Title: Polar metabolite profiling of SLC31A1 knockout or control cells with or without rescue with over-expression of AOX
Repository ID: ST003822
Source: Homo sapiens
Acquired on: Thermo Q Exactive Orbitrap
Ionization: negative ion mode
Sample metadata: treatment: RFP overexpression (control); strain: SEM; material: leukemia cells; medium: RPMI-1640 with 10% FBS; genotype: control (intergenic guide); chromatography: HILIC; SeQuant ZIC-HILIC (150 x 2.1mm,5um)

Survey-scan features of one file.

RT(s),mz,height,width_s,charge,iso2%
637,209.019,7.7e5,20,-,-
637,71.014,4.0e5,14,-,-
637,207.023,3.0e5,15,-,-
637,332.063,2.8e5,14,-,-
637,459.001,2.4e5,17,1,-
637,171.139,2.3e5,73,-,-
637,134.986,2.3e5,5,-,-
637,534.969,2.3e5,12,1,-
637,452.993,1.7e5,15,-,-
637,417.042,1.1e5,14,-,-
637,100.012,7.1e4,6,-,-
639,467.085,1.9e5,21,-,-
639,217.036,1.4e6,15,-,-
639,261.025,7.0e5,12,-,-
639,307.048,4.9e5,18,-,-
639,157.012,4.6e5,18,-,-
639,72.993,3.8e5,23,-,-
639,365.085,3.7e5,26,-,-
639,438.983,3.0e5,11,1,-
639,438.022,2.4e5,11,1,-
639,195.051,2.0e5,20,-,-
639,571.092,1.7e5,17,-,-
639,89.006,1.3e5,14,-,-
639,246.023,9.5e4,8,-,-
639,230.000,8.2e4,6,-,-
640,456.993,9.0e5,18,-,-
640,647.008,1.4e5,9,-,-
640,74.001,1.5e5,9,-,-
640,206.934,1.3e5,6,-,-
640,121.041,1.3e5,45,-,-
640,218.039,9.1e4,15,-,-
640,503.055,8.9e4,3,-,-
642,88.988,1.3e6,6,-,-
642,273.025,3.2e5,22,-,-
642,135.039,2.6e5,11,-,-
642,135.013,2.2e5,6,-,-
642,457.996,2.0e5,17,-,-
642,135.056,1.7e5,46,-,-
642,306.052,1.5e5,15,-,-
642,289.033,1.1e5,15,-,-
642,263.976,9.4e4,17,-,-
642,497.057,9.3e4,15,-,-
642,593.074,8.4e4,27,-,-
642,282.522,8.3e4,8,-,-
642,135.007,7.2e4,8,-,-
643,263.476,3.5e5,19,-,-
643,171.103,1.9e5,378,-,-
643,129.056,1.8e5,286,-,-
643,310.989,1.3e5,15,-,-
643,527.069,1.2e5,26,-,-
643,165.067,1.1e5,24,-,-
643,423.255,9.9e4,15,-,-
643,445.063,9.8e4,13,-,-
643,118.030,9.5e4,8,-,-
643,189.021,8.2e4,20,-,-
643,288.918,8.1e4,20,-,-
643,208.047,7.7e4,9,-,-
645,573.106,8.0e4,23,-,-
645,117.019,1.0e6,17,-,-
645,311.062,9.4e5,17,1,-
645,351.038,8.5e5,35,-,-
645,378.037,6.7e5,25,-,-
645,566.053,5.6e5,12,-,-
645,279.053,4.3e5,20,-,-
645,134.989,4.3e5,17,-,-
645,423.053,3.9e5,23,-,-
645,422.993,3.8e5,23,-,-
645,527.958,3.5e5,20,1,-
645,164.057,2.9e5,17,-,-
645,507.994,1.7e5,11,-,-
645,153.019,1.5e5,21,-,-
645,317.052,1.4e5,18,-,-
645,439.091,1.3e5,7,-,-
645,105.758,1.2e5,21,-,-
645,161.036,1.1e5,53,-,-
645,128.007,1.0e5,8,-,-
645,422.797,9.0e4,9,-,-
645,139.004,8.6e4,6,-,-
645,308.051,7.5e4,5,-,-
645,109.029,6.9e4,8,-,-
645,366.088,6.9e4,12,-,-
646,362.042,3.2e5,22,-,-
646,282.021,2.6e5,9,-,-
646,176.020,2.0e5,11,-,-
646,364.042,1.8e5,20,-,-
646,201.041,1.2e5,9,-,-
646,221.031,1.2e5,8,-,-
646,242.177,9.0e4,5,-,-
646,125.995,7.8e4,24,-,-
646,625.110,7.5e4,27,-,-
646,127.040,7.4e4,26,-,-
646,529.956,7.0e4,12,-,-
648,363.038,1.3e6,20,-,-
648,135.025,7.4e5,15,-,-
648,506.992,4.7e5,14,-,-
648,78.959,3.3e5,17,-,-
648,291.036,2.3e5,25,-,-
648,197.977,2.1e5,21,-,-
648,405.000,2.0e5,14,-,-
648,567.055,1.6e5,11,-,-
